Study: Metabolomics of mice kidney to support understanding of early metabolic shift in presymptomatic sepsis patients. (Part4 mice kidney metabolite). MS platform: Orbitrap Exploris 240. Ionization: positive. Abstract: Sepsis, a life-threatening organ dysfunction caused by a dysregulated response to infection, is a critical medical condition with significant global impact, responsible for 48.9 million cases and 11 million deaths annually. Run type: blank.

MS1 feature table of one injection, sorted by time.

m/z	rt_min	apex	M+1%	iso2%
397.272	13.61	6.1e4	-	-
67.054	13.61	5.8e4	-	-
446.802	13.61	5.7e4	-	-
703.215	13.62	8.5e4	69	-
543.842	13.62	7.3e4	-	-
131.070	13.62	7.1e4	-	-
199.133	13.62	6.8e4	-	-
187.133	13.62	6.8e4	-	-
174.962	13.62	6.7e4	-	-
587.868	13.62	6.0e4	-	-
716.553	13.63	9.6e4	-	-
472.780	13.63	7.9e4	-	-
508.458	13.63	7.1e4	-	-
297.242	13.63	7.0e4	-	-
183.174	13.63	6.4e4	-	-
491.309	13.63	6.4e4	-	-
288.290	13.63	6.1e4	-	-
309.937	13.63	6.1e4	-	-
88.087	13.63	5.8e4	-	-
440.268	13.63	5.7e4	-	-
207.174	13.63	5.0e4	-	-
135.080	13.63	4.8e4	-	-
565.855	13.65	7.8e4	-	-
168.102	13.65	7.4e4	-	-
244.227	13.65	6.3e4	-	-
154.123	13.66	7.2e4	-	-
608.385	13.66	5.9e4	-	-
89.964	13.66	5.8e4	-	-
320.921	13.67	6.0e4	-	-
309.241	13.67	5.6e4	-	-
614.484	13.68	5.3e4	-	-
554.411	13.69	8.7e4	-	-
480.390	13.69	8.3e4	-	-
359.243	13.69	7.3e4	-	-
804.490	13.69	5.4e4	-	-
125.107	13.69	4.8e4	-	-
481.891	13.70	5.9e4	-	-
241.143	13.70	5.7e4	-	-
253.180	13.71	8.7e4	-	-
109.065	13.71	8.7e4	-	-
601.374	13.71	7.7e4	-	-
532.711	13.71	6.7e4	-	-
522.598	13.71	5.4e4	-	-
285.206	13.71	5.1e4	-	-
672.526	13.72	1.1e5	-	-
270.279	13.72	6.7e4	-	-
193.122	13.72	6.2e4	-	-
210.110	13.72	5.3e4	-	-
691.351	13.72	4.9e4	-	-
246.862	13.73	8.3e4	-	-
287.269	13.73	6.9e4	-	-
193.970	13.73	6.5e4	-	-
139.075	13.73	6.4e4	-	-
144.983	13.73	6.2e4	-	-
267.158	13.73	5.5e4	-	-
684.297	13.73	5.3e4	-	-
114.055	13.73	5.2e4	-	-
521.829	13.74	8.2e4	-	-
388.355	13.74	7.9e4	-	-
197.117	13.74	7.2e4	-	-
517.779	13.74	6.9e4	-	-
229.143	13.74	6.4e4	-	-
135.102	13.74	6.1e4	-	-
88.087	13.74	5.4e4	-	-
221.154	13.74	5.3e4	-	-
595.372	13.74	5.0e4	-	-
684.204	13.76	6.4e4	-	-
422.311	13.76	5.6e4	-	-
328.012	13.76	5.6e4	-	-
288.290	13.76	5.4e4	-	-
609.381	13.77	1.1e5	66	-
367.377	13.77	7.6e4	-	-
379.282	13.77	7.3e4	-	-
85.101	13.77	6.5e4	-	-
336.311	13.77	5.8e4	-	-
213.185	13.78	8.1e4	-	-
402.358	13.78	6.8e4	-	-
154.123	13.78	6.1e4	-	-
331.889	13.78	5.3e4	-	-
628.499	13.79	1.4e5	41	-
268.227	13.79	6.9e4	-	-
272.258	13.79	6.9e4	-	-
366.373	13.80	2.5e5	-	-
369.240	13.80	6.6e4	-	-
573.359	13.80	6.5e4	-	-
119.085	13.80	6.3e4	-	-
185.154	13.80	6.2e4	-	-
340.394	13.81	1.2e5	-	-
265.253	13.81	6.1e4	-	-
315.253	13.81	5.6e4	-	-
350.327	13.81	5.4e4	-	-
281.246	13.82	1.6e5	-	-
197.154	13.82	9.2e4	-	-
143.070	13.82	6.8e4	-	-
469.329	13.82	6.5e4	-	-
532.710	13.82	5.7e4	-	-
299.162	13.82	5.1e4	-	-
568.442	13.83	6.5e4	-	-
183.174	13.83	6.1e4	-	-
144.102	13.83	6.1e4	-	-
448.350	13.83	5.7e4	-	-
584.473	13.84	2.1e5	36	-
551.346	13.84	6.7e4	-	-
158.118	13.84	6.7e4	-	-
88.022	13.84	5.4e4	-	-
624.237	13.87	7.7e4	-	-
70.073	13.87	7.2e4	-	-
243.196	13.87	6.6e4	-	-
180.102	13.87	5.4e4	-	-
269.137	13.87	5.0e4	-	-
291.195	13.88	6.7e4	-	-
423.275	13.88	6.1e4	-	-
394.352	13.88	5.6e4	-	-
129.048	13.88	5.5e4	-	-
142.086	13.88	5.1e4	-	-
183.138	13.89	8.5e4	-	-
528.768	13.89	7.4e4	-	-
464.431	13.89	7.0e4	-	-
343.296	13.89	6.7e4	-	-
127.075	13.90	7.9e4	-	-
716.437	13.90	7.2e4	-	-
202.144	13.90	5.4e4	-	-
196.126	13.90	5.0e4	-	-
540.447	13.91	2.2e5	35	-
150.112	13.91	7.1e4	-	-
565.855	13.91	5.4e4	-	-
294.920	13.92	3.9e5	-	-
471.796	13.92	7.6e4	-	-
380.337	13.92	6.4e4	-	-
207.159	13.92	5.7e4	-	-
308.295	13.93	1.0e5	-	-
157.084	13.93	7.6e4	-	-
207.174	13.93	6.2e4	-	-
187.096	13.93	6.1e4	-	-
73.969	13.93	5.7e4	-	-
309.241	13.93	5.5e4	-	-
172.170	13.94	8.8e4	-	-
193.159	13.94	6.3e4	-	-
524.416	13.94	5.8e4	-	-
121.954	13.94	5.4e4	-	-
700.265	13.94	4.5e4	-	-
143.107	13.95	7.0e4	-	-
184.133	13.95	6.6e4	-	-
106.086	13.95	5.1e4	-	-
113.096	13.96	8.0e4	-	-
131.070	13.96	7.2e4	-	-
372.319	13.96	5.3e4	-	-
496.421	13.98	2.6e5	30	-
88.087	13.98	6.4e4	-	-
612.468	13.98	5.7e4	-	-
152.969	13.98	5.5e4	-	-
601.375	13.99	7.3e4	-	-
230.890	13.99	7.0e4	-	-
402.358	13.99	5.7e4	-	-
168.102	13.99	5.5e4	-	-
440.869	14.00	7.8e4	-	-
495.224	14.00	7.6e4	-	-
103.075	14.00	7.2e4	-	-
88.022	14.00	6.7e4	-	-
448.350	14.00	6.5e4	-	-
193.122	14.00	5.6e4	-	-
297.242	14.00	5.3e4	-	-
564.360	14.01	8.7e4	-	-
359.352	14.01	6.9e4	-	-
514.790	14.01	6.4e4	-	-
270.279	14.01	5.8e4	-	-
142.123	14.01	5.5e4	-	-
294.866	14.01	5.4e4	-	-
551.346	14.02	7.2e4	-	-
393.297	14.02	6.2e4	-	-
481.891	14.02	6.2e4	-	-
452.395	14.03	2.8e5	32	-
348.311	14.03	6.7e4	-	-
565.855	14.03	6.6e4	-	-
422.311	14.03	6.5e4	-	-
196.126	14.03	6.3e4	-	-
218.211	14.03	6.1e4	-	-
320.921	14.03	5.8e4	-	-
684.204	14.04	6.9e4	-	-
279.232	14.04	6.9e4	-	-
136.990	14.04	6.9e4	-	-
804.490	14.04	6.4e4	-	-
257.248	14.04	5.9e4	-	-
391.342	14.05	7.8e4	-	-
135.117	14.05	6.9e4	-	-
361.222	14.05	6.8e4	-	-
300.290	14.05	6.2e4	-	-
568.442	14.06	7.5e4	-	-
319.284	14.06	5.2e4	-	-
294.920	14.07	4.3e5	-	-
503.822	14.07	3.8e5	-	-
303.289	14.07	2.4e5	-	-
471.795	14.07	2.2e5	-	-
507.794	14.07	2.1e5	-	-
521.773	14.07	1.6e5	-	-
481.817	14.07	9.7e4	-	-
517.779	14.07	7.1e4	-	-
291.195	14.07	7.1e4	-	-
272.258	14.07	6.3e4	-	-
408.368	14.08	2.0e5	-	-
320.316	14.08	7.1e4	-	-
199.133	14.08	6.8e4	-	-
245.051	14.08	4.8e4	-	-
347.125	14.10	8.0e4	-	-
631.393	14.10	7.5e4	-	-
225.185	14.10	7.1e4	-	-
193.970	14.10	6.6e4	-	-
119.085	14.10	5.5e4	-	-
187.096	14.10	5.0e4	-	-
511.327	14.11	5.0e4	-	-
364.342	14.12	1.4e5	-	-
150.112	14.12	6.6e4	-	-
337.932	14.12	5.9e4	-	-
347.316	14.13	1.2e5	-	-
518.369	14.13	9.9e4	-	-
183.174	14.13	7.4e4	-	-
420.405	14.13	6.7e4	-	-
328.011	14.13	5.9e4	-	-
133.962	14.13	5.4e4	-	-
125.107	14.13	5.3e4	-	-
285.206	14.13	4.8e4	-	-
297.279	14.14	1.7e5	-	-
88.039	14.14	6.6e4	-	-
279.232	14.14	6.3e4	-	-
331.889	14.14	6.0e4	-	-
469.329	14.15	6.8e4	-	-
198.149	14.15	6.1e4	-	-
174.962	14.15	6.0e4	-	-
587.868	14.16	6.4e4	-	-
380.337	14.16	6.2e4	-	-
129.048	14.16	5.6e4	-	-
103.050	14.16	5.6e4	-	-
350.327	14.17	6.8e4	-	-
193.122	14.17	5.9e4	-	-
88.022	14.17	5.6e4	-	-
503.799	14.17	5.5e4	-	-
554.410	14.18	9.3e4	-	-
246.178	14.18	7.1e4	-	-
211.094	14.18	5.9e4	-	-
332.290	14.18	5.1e4	-	-
524.416	14.21	7.7e4	-	-
249.206	14.21	7.4e4	-	-
103.075	14.21	7.1e4	-	-
230.183	14.21	6.5e4	-	-
233.175	14.21	5.6e4	-	-
237.221	14.21	5.5e4	-	-
75.100	14.21	5.3e4	-	-
633.281	14.22	8.7e4	-	-
135.117	14.22	8.0e4	-	-
287.149	14.22	7.8e4	-	-
631.894	14.22	7.1e4	-	-
609.881	14.22	6.9e4	-	-
420.319	14.22	6.9e4	-	-
691.351	14.22	6.4e4	-	-
73.969	14.22	6.1e4	-	-
144.102	14.22	5.6e4	-	-
624.237	14.23	7.0e4	-	-
157.083	14.23	6.9e4	-	-
512.416	14.23	6.9e4	-	-
326.147	14.23	6.6e4	-	-
700.266	14.23	5.8e4	-	-
470.812	14.24	1.2e5	-	-
471.796	14.24	9.0e4	-	-
272.258	14.24	7.6e4	-	-
477.302	14.24	7.1e4	-	-
549.455	14.24	6.9e4	-	-
467.301	14.24	6.6e4	-	-
848.518	14.24	6.2e4	-	-
343.296	14.24	5.3e4	-	-
93.070	14.24	5.2e4	-	-
237.148	14.24	5.1e4	-	-
187.096	14.24	5.0e4	-	-
445.288	14.24	4.9e4	-	-
199.133	14.25	5.9e4	-	-
245.051	14.25	5.3e4	-	-
144.983	14.26	6.8e4	-	-
230.890	14.26	6.1e4	-	-
480.390	14.26	6.1e4	-	-
215.126	14.26	6.0e4	-	-
155.047	14.26	5.4e4	-	-
517.779	14.26	5.0e4	-	-
491.309	14.27	8.3e4	-	-
113.096	14.27	7.0e4	-	-
185.154	14.27	6.9e4	-	-
422.311	14.27	5.4e4	-	-
670.233	14.28	3.1e5	-	-
193.122	14.28	6.6e4	-	-
300.290	14.29	7.7e4	-	-
331.889	14.29	5.4e4	-	-
278.246	14.29	5.0e4	-	-
469.296	14.30	8.5e4	-	-
394.352	14.30	6.4e4	-	-
172.170	14.30	6.4e4	-	-
67.054	14.30	6.2e4	-	-
287.269	14.30	5.9e4	-	-
299.162	14.30	5.8e4	-	-
440.268	14.32	7.9e4	-	-
241.068	14.32	6.5e4	-	-
279.232	14.32	6.2e4	-	-
158.118	14.32	4.7e4	-	-
143.107	14.33	7.3e4	-	-
684.203	14.33	7.0e4	-	-
380.337	14.33	6.7e4	-	-
528.768	14.33	6.2e4	-	-
716.438	14.33	5.9e4	-	-
359.243	14.33	5.7e4	-	-
294.866	14.33	5.6e4	-	-
303.290	14.33	5.2e4	-	-
481.891	14.33	5.1e4	-	-
601.375	14.34	7.1e4	-	-
237.221	14.34	6.4e4	-	-
609.881	14.34	5.9e4	-	-
671.236	14.35	1.0e5	-	-
415.211	14.35	7.6e4	-	-
631.393	14.35	6.9e4	-	-
203.053	14.35	6.4e4	-	-
135.102	14.35	6.2e4	-	-
555.354	14.35	5.6e4	-	-
457.329	14.36	7.7e4	-	-
144.102	14.36	6.0e4	-	-
456.442	14.36	5.8e4	-	-
139.075	14.37	7.6e4	-	-
579.362	14.37	6.3e4	-	-
326.147	14.37	6.2e4	-	-
402.358	14.37	5.6e4	-	-
163.075	14.39	7.9e4	-	-
253.180	14.39	7.0e4	-	-
565.855	14.39	6.6e4	-	-
549.508	14.39	5.1e4	-	-
623.388	14.39	5.0e4	-	-
553.116	14.40	9.4e4	-	-
481.891	14.40	7.5e4	-	-
153.127	14.40	7.3e4	-	-
150.112	14.40	6.5e4	-	-
628.551	14.40	6.0e4	-	-
117.018	14.41	8.5e4	-	-
614.572	14.41	7.4e4	-	-
237.185	14.41	6.7e4	-	-
315.253	14.41	5.6e4	-	-
230.183	14.41	5.6e4	-	-
106.086	14.41	5.6e4	-	-
649.304	14.43	3.5e5	35	-
111.080	14.43	8.4e4	-	-
229.143	14.43	8.1e4	-	-
341.269	14.43	6.9e4	-	-
475.173	14.44	1.0e5	-	-
407.186	14.44	8.8e4	-	-
760.463	14.44	7.4e4	-	-
88.022	14.44	5.3e4	-	-
632.277	14.45	2.7e5	-	-
279.232	14.45	6.9e4	-	-
88.087	14.45	6.7e4	-	-
190.988	14.45	6.0e4	-	-
211.094	14.45	5.6e4	-	-
97.101	14.45	5.5e4	-	-
361.222	14.46	7.1e4	-	-
210.110	14.46	6.7e4	-	-
154.123	14.46	6.2e4	-	-
288.290	14.46	6.2e4	-	-
125.107	14.46	5.9e4	-	-
187.096	14.46	5.9e4	-	-
184.133	14.46	5.7e4	-	-
137.096	14.47	1.0e5	-	-
448.350	14.47	9.2e4	-	-
152.107	14.47	5.2e4	-	-
193.122	14.48	8.1e4	-	-
187.133	14.48	7.5e4	-	-
197.154	14.48	7.1e4	-	-
197.117	14.48	5.7e4	-	-
73.969	14.48	5.0e4	-	-
356.279	14.49	1.5e5	-	-
371.226	14.49	1.1e5	-	-
691.351	14.49	1.0e5	-	-
397.272	14.49	8.8e4	-	-
215.070	14.49	7.8e4	-	-
135.117	14.50	8.0e4	-	-
109.065	14.50	8.0e4	-	-
265.180	14.50	6.4e4	-	-
470.812	14.51	7.5e4	-	-
591.496	14.51	6.9e4	-	-
144.102	14.51	6.4e4	-	-
380.337	14.51	6.4e4	-	-
244.227	14.51	6.3e4	-	-
196.126	14.51	5.8e4	-	-
521.829	14.52	8.1e4	-	-
213.185	14.52	7.2e4	-	-
573.359	14.52	6.2e4	-	-
517.779	14.52	6.1e4	-	-
111.080	14.52	5.8e4	-	-
701.411	14.54	6.6e4	-	-
347.125	14.54	6.5e4	-	-
193.970	14.54	6.1e4	-	-
496.421	14.54	5.9e4	-	-
206.988	14.54	5.1e4	-	-
127.112	14.55	7.1e4	-	-
192.008	14.55	6.4e4	-	-
278.246	14.55	6.3e4	-	-
142.123	14.55	5.5e4	-	-
183.138	14.56	9.0e4	-	-
218.212	14.56	6.7e4	-	-
